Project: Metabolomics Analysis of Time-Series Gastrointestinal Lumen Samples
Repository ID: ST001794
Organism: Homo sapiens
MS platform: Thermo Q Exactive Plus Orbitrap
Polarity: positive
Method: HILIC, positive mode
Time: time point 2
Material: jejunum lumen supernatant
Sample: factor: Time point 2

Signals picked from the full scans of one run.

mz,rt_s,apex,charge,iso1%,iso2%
102.1280,376,8.7e5,-,-,-
353.0965,377,1.4e5,-,-,-
77.0386,377,1.9e6,-,-,-
80.9480,377,2.6e5,-,-,-
119.0687,377,2.6e5,-,-,-
101.0793,377,5.0e5,-,-,-
134.1179,377,4.3e5,-,-,-
90.0915,377,2.1e5,-,-,-
60.0447,377,8.6e5,-,-,-
382.2015,377,1.4e5,-,-,-
408.2502,378,4.3e5,1,19,-
150.0778,378,1.5e5,-,-,-
90.0915,378,2.4e5,-,-,-
415.2922,379,1.6e5,-,-,-
88.1123,379,8.0e5,1,4,-
313.1190,379,6.9e5,-,-,-
377.1078,379,2.9e5,-,-,-
335.1009,379,2.0e5,-,-,-
376.2239,379,1.5e5,-,-,-
163.1333,380,1.0e6,-,-,-
102.1279,380,8.4e5,-,-,-
95.0493,380,4.7e5,-,-,-
388.2925,380,1.8e5,-,-,-
352.2217,380,6.9e5,1,19,-
376.1724,380,2.2e5,-,-,-
375.2977,380,1.9e5,-,-,-
374.2033,380,1.8e5,-,-,-
199.1445,380,1.6e5,-,-,-
368.1952,380,1.4e5,-,-,-
331.1144,381,3.9e5,-,-,-
353.0964,381,3.2e5,-,-,-
552.2866,381,3.1e5,-,-,-
200.0743,381,1.6e5,-,-,-
60.0447,381,7.5e5,-,-,-
214.0327,381,6.9e5,-,-,-
279.1712,381,4.9e5,-,-,-
214.0711,381,2.8e5,-,-,-
369.0702,381,1.9e5,-,-,-
617.3669,382,1.4e5,-,-,-
141.0871,382,1.9e6,1,7,-
139.0840,382,8.4e5,-,-,-
318.1819,382,4.6e5,-,-,-
97.0842,382,4.6e5,-,-,-
96.0762,382,3.1e5,-,-,-
137.0715,382,2.8e5,-,-,-
142.0041,382,1.8e5,-,-,-
140.5487,382,1.6e5,-,-,-
111.0919,382,1.0e6,-,-,-
101.0793,382,5.2e5,-,-,-
214.0806,383,1.4e6,-,-,-
61.0400,383,3.4e5,-,-,-
198.1773,383,2.1e5,-,-,-
350.2088,383,1.3e5,-,-,-
113.1075,383,7.0e5,-,-,-
214.0745,383,4.9e5,-,-,-
95.0493,384,4.3e5,-,-,-
445.3032,384,3.0e5,1,15,-
184.9861,384,1.4e5,-,-,-
447.2612,384,1.3e6,1,26,-
88.1122,384,6.3e5,-,-,-
469.2433,384,1.8e5,-,-,-
166.0867,385,6.4e5,1,11,-
119.0688,385,2.8e5,-,-,-
416.2167,385,2.1e5,-,-,-
394.2345,385,7.3e5,1,25,-
122.0967,386,2.0e6,-,-,-
60.0447,386,7.6e5,-,-,-
88.1122,386,6.3e5,-,-,-
214.0367,386,2.8e5,-,-,-
60.0560,386,2.2e5,-,-,-
198.1772,386,2.1e5,-,-,-
115.1232,386,3.3e5,-,-,-
145.1339,386,1.6e5,-,-,-
214.1452,386,6.0e5,-,-,-
214.0297,386,5.1e5,-,-,-
80.9480,386,3.3e5,-,-,-
214.0673,386,1.9e5,-,-,-
77.0386,387,2.2e6,-,-,-
139.1233,387,7.7e5,-,-,-
214.1161,387,1.5e5,-,-,-
377.1080,387,1.5e5,-,-,-
263.1432,388,2.2e5,-,-,-
83.0605,388,1.7e6,-,-,-
214.1493,388,6.0e5,-,-,-
78.0421,388,1.7e5,-,-,-
88.1123,388,6.7e5,-,-,-
214.1010,388,9.7e5,-,-,-
102.1280,389,8.0e5,-,-,-
447.2612,389,5.5e5,1,27,-
198.1773,389,2.3e5,-,-,-
313.1189,389,1.8e5,-,-,-
408.2502,389,1.4e5,-,-,-
113.1076,390,8.5e5,-,-,-
111.0919,390,1.2e6,-,-,-
102.1279,390,7.9e5,-,-,-
218.1393,390,6.4e5,-,-,-
142.0040,390,1.8e5,-,-,-
364.2237,391,1.9e5,-,-,-
214.1462,392,6.3e5,-,-,-
95.0494,392,4.4e5,-,-,-
142.0040,392,2.0e5,-,-,-
214.0377,392,1.4e5,-,-,-
102.1280,392,8.5e5,-,-,-
350.2059,392,4.5e5,1,19,-
60.0641,392,2.8e5,-,-,-
387.1770,392,1.9e5,-,-,-
83.0605,393,1.5e6,-,-,-
113.1075,393,9.4e5,-,-,-
115.1232,393,3.9e5,-,-,-
75.0999,393,2.7e5,-,-,-
291.1056,393,2.0e5,-,-,-
122.0967,393,1.6e6,-,-,-
657.3047,393,5.0e5,1,40,-
212.0925,393,3.8e5,1,19,-
214.0289,393,3.4e5,-,-,-
428.2191,393,1.7e5,-,-,-
377.1077,393,5.0e5,1,16,-
679.2864,393,1.4e5,1,25,-
214.1018,394,1.0e6,1,11,-
214.1427,394,2.0e5,-,-,-
142.0040,394,1.9e5,-,-,-
126.0552,394,1.6e5,-,-,-
214.1125,394,1.4e5,-,-,-
80.0496,394,1.8e5,-,-,-
88.1123,394,6.6e5,-,-,-
214.1502,394,4.9e5,-,-,-
214.1161,394,1.5e5,-,-,-
389.2193,394,2.9e5,1,27,-
261.0955,394,1.4e5,-,-,-
92.0371,395,1.3e5,-,-,-
304.1666,395,1.6e5,-,-,-
118.0865,395,1.8e6,-,-,-
79.0214,395,3.4e5,-,-,-
60.0447,396,7.3e5,-,-,-
338.2059,396,1.7e5,-,-,-
316.2239,397,8.2e5,1,19,-
115.1233,397,4.2e5,-,-,-
453.2143,397,2.5e5,1,16,-
164.1286,397,1.7e5,-,-,-
196.0950,397,1.4e5,-,-,-
113.1076,397,1.1e6,-,-,-
214.1503,397,4.5e5,-,-,-
174.0392,397,4.3e5,-,-,-
144.1023,397,2.9e5,-,-,-
190.0130,397,1.7e5,-,-,-
180.1024,397,1.6e5,-,-,-
144.9825,398,1.3e6,-,-,-
423.2037,398,3.3e5,1,25,-
346.2344,398,1.9e5,-,-,-
60.0448,398,6.9e5,-,-,-
145.1339,399,1.2e6,1,7,-
355.1121,399,2.3e5,-,-,-
198.1773,399,2.2e5,-,-,-
142.0041,399,1.8e5,-,-,-
214.0853,400,2.3e6,-,-,-
122.0968,400,1.2e6,-,-,-
88.1123,400,6.7e5,1,9,-
214.0335,400,6.4e5,-,-,-
252.0345,400,4.3e5,-,-,-
274.0166,400,3.7e5,-,-,-
231.1112,400,2.0e5,-,-,-
214.1439,400,3.4e5,-,-,-
77.0387,400,1.8e6,-,-,-
214.1021,400,8.8e5,-,-,-
101.0793,400,4.9e5,-,-,-
214.0303,401,5.0e5,-,-,-
102.1280,402,8.7e5,-,-,-
214.0365,402,3.2e5,-,-,-
519.2961,402,1.9e5,2,59,-
150.1129,402,6.6e5,1,5,-
362.2081,402,3.7e5,1,18,-
336.1925,402,1.8e5,-,-,-
134.1179,402,1.7e5,-,-,-
102.1280,403,8.4e5,-,-,-
214.1162,403,1.4e5,-,-,-
316.2239,403,9.9e5,1,21,-
146.1180,403,2.0e5,-,-,-
111.0921,403,1.9e6,-,-,-
60.0447,403,5.2e5,-,-,-
338.2059,404,3.1e5,-,-,-
414.2034,404,4.1e5,1,19,-
102.1280,405,9.2e5,-,-,-
353.0966,405,7.7e5,1,14,-
95.0494,405,4.8e5,-,-,-
376.1725,405,4.2e5,1,19,-
230.1870,405,3.8e5,-,-,-
524.2551,405,3.1e5,-,-,-
196.1604,405,1.4e5,-,-,-
214.0677,405,1.9e5,-,-,-
100.0781,405,1.5e5,-,-,-
302.2082,406,5.0e5,1,12,-
324.1901,406,1.7e5,-,-,-
115.1233,406,5.2e5,-,-,-
198.1773,406,2.0e5,-,-,-
213.2277,406,1.3e5,-,-,-
118.0655,407,2.2e6,-,-,-
77.0388,407,1.9e6,1,6,-
102.1280,408,9.8e5,-,-,-
122.0967,408,7.3e5,-,-,-
60.0447,408,5.1e5,-,-,-
100.1123,408,3.0e5,-,-,-
214.1428,408,1.5e5,-,-,-
100.0775,408,1.4e5,-,-,-
88.1123,408,6.2e5,-,-,-
160.1813,408,2.4e5,-,-,-
160.1336,408,1.8e5,-,-,-
118.0656,408,2.2e6,-,-,-
231.1710,408,5.1e5,-,-,-
115.1232,408,6.5e5,-,-,-
214.0367,408,2.5e5,-,-,-
117.1389,408,1.6e5,-,-,-
419.2300,409,1.5e5,-,-,-
214.1474,409,5.8e5,-,-,-
114.0916,409,4.7e5,-,-,-
80.9480,409,3.9e5,-,-,-
453.2143,409,2.5e5,-,-,-
142.0041,409,1.7e5,-,-,-
100.1123,410,3.2e5,-,-,-
316.2239,410,1.9e6,1,12,-
72.0810,410,4.5e5,-,-,-
338.2059,410,4.1e5,-,-,-
82.9451,410,1.6e5,-,-,-
122.0814,410,1.6e5,-,-,-
376.1725,411,3.2e5,-,-,-
214.0641,411,1.4e5,-,-,-
331.1143,411,3.7e5,-,-,-
302.2081,411,2.6e5,-,-,-
348.1411,411,2.5e5,-,-,-
399.2612,411,2.2e5,-,-,-
169.0612,411,1.9e5,-,-,-
214.0307,412,5.6e5,1,11,-
336.1926,412,6.2e5,1,16,-
713.0686,412,3.0e5,-,-,-
711.0713,412,2.6e5,-,-,-
295.1662,413,3.2e5,-,-,-
351.2055,413,2.1e5,2,58,-
338.3428,413,1.7e5,-,-,-
701.4042,413,1.5e5,-,-,-
709.0745,413,1.4e5,-,-,-
715.0659,413,3.1e5,-,-,-
84.9114,414,2.8e5,-,-,-
214.0368,414,2.1e5,-,-,-
83.0605,415,7.4e5,-,-,-
332.2189,415,4.4e5,-,-,-
263.1434,415,2.6e5,-,-,-
214.0677,415,1.5e5,-,-,-
102.1280,415,1.0e6,-,-,-
279.1382,415,3.3e5,-,-,-
74.1087,415,1.4e5,-,-,-
84.9114,415,8.5e5,-,-,-
60.0447,415,4.7e5,-,-,-
86.9088,415,3.2e5,-,-,-
375.2036,415,1.6e5,-,-,-
74.0854,415,1.5e5,-,-,-
158.1180,416,7.9e5,1,9,-
470.2623,416,1.4e5,-,-,-
359.2300,416,1.4e5,-,-,-
75.0999,416,9.7e5,-,-,-
214.1450,416,4.8e5,-,-,-
417.2716,416,4.6e5,1,22,-
214.0300,416,4.6e5,-,-,-
336.1927,417,1.0e6,1,19,-
214.0364,417,3.2e5,-,-,-
289.9391,417,2.8e5,-,-,-
80.9480,417,2.5e5,-,-,-
358.1748,417,1.9e5,-,-,-
198.1773,417,1.9e5,-,-,-
122.0814,417,1.7e5,-,-,-
284.1712,417,1.3e5,-,-,-
350.2084,417,2.0e6,1,22,-
115.1233,417,9.2e5,-,-,-
88.1123,417,6.0e5,-,-,-
95.0494,417,4.3e5,1,8,-
395.2662,417,3.6e5,-,-,-
372.1904,417,2.5e5,-,-,-
102.1280,418,1.2e6,-,-,-
228.1968,418,1.9e5,-,-,-
188.0712,418,1.1e6,1,13,-
431.3853,418,3.0e5,-,-,-
227.0797,419,1.7e5,-,-,-
120.0811,419,2.1e6,1,15,-
196.1218,419,9.6e5,1,11,-
194.1089,419,8.9e5,-,-,-
235.1299,419,8.4e5,-,-,-
257.1119,419,3.9e5,-,-,-
251.1042,419,3.2e5,-,-,-
211.1355,419,2.8e5,-,-,-
234.1236,419,2.2e5,-,-,-
116.1073,419,6.2e5,-,-,-
338.2059,419,4.5e5,-,-,-
214.0304,419,4.4e5,-,-,-
374.2772,419,4.1e5,-,-,-
387.1771,419,2.1e5,-,-,-
361.2820,419,2.1e5,-,-,-
360.2615,419,1.8e5,-,-,-
103.0545,420,3.7e5,-,-,-
419.2298,420,3.2e5,-,-,-
382.2014,420,2.2e5,-,-,-
210.0509,420,1.4e5,-,-,-
173.1307,420,1.9e6,-,-,-
402.2011,420,1.2e6,1,21,-
127.1251,420,7.2e5,-,-,-
144.9825,420,6.5e5,-,-,-
425.2764,420,5.3e5,-,-,-
424.2566,420,5.0e5,1,25,-
438.2721,420,4.6e5,1,21,-
146.9807,420,3.3e5,-,-,-
418.1752,420,3.1e5,-,-,-
667.4199,420,2.8e5,-,-,-
109.0922,420,2.1e5,-,-,-
359.2297,420,1.4e5,-,-,-
118.0656,421,2.1e6,-,-,-
332.2189,421,8.5e5,-,-,-
354.2010,421,3.6e5,-,-,-
196.1187,421,2.8e5,-,-,-
218.1012,421,2.5e5,-,-,-
74.0942,421,1.9e5,-,-,-
112.8954,422,1.7e5,-,-,-
113.1076,423,2.1e6,-,-,-
75.1000,423,1.2e6,-,-,-
115.1233,423,1.1e6,-,-,-
114.8930,423,2.5e5,-,-,-
280.8192,423,3.4e5,-,-,-
74.0988,423,2.5e5,-,-,-
152.0711,423,2.3e5,-,-,-
282.8167,423,1.7e5,-,-,-
139.1233,424,2.2e6,-,-,-
346.2345,424,6.1e5,1,14,-
214.1457,424,4.7e5,-,-,-
214.0306,424,4.2e5,-,-,-
192.1234,424,2.1e5,-,-,-
74.1079,424,2.0e5,-,-,-
95.0493,425,4.0e5,-,-,-
214.1499,425,4.0e5,-,-,-
189.0528,425,3.0e5,-,-,-
233.0792,425,1.4e5,-,-,-
201.0894,425,1.3e5,-,-,-
206.8865,425,1.6e6,-,-,-
156.0425,425,7.6e5,-,-,-
626.6942,425,3.9e5,-,-,-
710.6553,425,3.2e5,-,-,-
794.6172,425,2.8e5,1,34,73
628.6924,425,2.2e5,-,-,-
878.5773,425,1.6e5,1,49,91
542.7326,426,9.0e5,1,8,46
458.7710,426,8.6e5,1,7,45
374.8094,426,5.8e5,-,-,-
132.1021,426,3.7e5,-,-,-
208.8848,426,3.6e5,-,-,-
234.1260,426,2.7e5,-,-,-
712.6537,426,2.5e5,-,-,-
376.8076,426,2.2e5,-,-,-
530.3309,426,2.0e5,-,-,-
86.0965,426,3.9e5,-,-,-
263.1397,427,4.2e5,1,16,-
302.2082,427,2.4e5,-,-,-
86.0966,427,1.2e6,1,6,-
214.0353,428,4.3e5,-,-,-
208.0142,428,3.1e5,-,-,-
118.0654,428,2.1e6,-,-,-
141.1587,428,1.2e6,-,-,-
218.0769,428,1.1e6,1,7,17
302.0385,428,3.4e5,-,-,-
95.1532,428,3.3e5,-,-,-
386.0003,428,1.6e5,-,-,-
106.0865,428,1.4e5,-,-,-
469.9610,428,1.4e5,-,-,-
115.1232,429,1.2e6,-,-,-
280.8190,429,2.6e5,-,-,-
282.8166,429,1.5e5,-,-,-
434.1900,429,1.3e5,-,-,-
88.1123,430,6.4e5,-,-,-
100.1123,430,5.6e5,-,-,-
74.0941,430,2.5e5,-,-,-
144.1022,430,1.3e6,1,8,-
214.0334,430,5.2e5,-,-,-
274.8740,430,2.2e5,-,-,-
498.8161,430,1.5e5,-,-,-
122.0636,430,1.3e5,-,-,-
118.0654,431,2.1e6,-,-,-
116.1072,431,7.9e5,-,-,-
114.8929,431,1.9e5,-,-,-
102.1279,431,1.3e6,-,-,-
112.8959,431,6.3e5,-,-,-
346.2343,431,2.5e5,-,-,-
214.1442,432,4.0e5,-,-,-
142.0042,432,1.8e5,-,-,-
88.1122,433,6.1e5,-,-,-
229.1552,433,3.3e5,-,-,-
231.0383,434,1.8e5,-,-,-
449.2403,434,1.5e5,-,-,-
115.1232,434,1.5e6,-,-,-
198.1773,434,1.7e5,-,-,-
96.0810,435,2.6e5,-,-,-
60.0447,435,3.7e5,-,-,-
72.0810,436,7.3e5,-,-,-
83.0605,436,5.6e5,-,-,-
336.1927,436,3.6e5,-,-,-
186.1131,436,2.8e5,-,-,-
85.0286,436,2.3e5,-,-,-
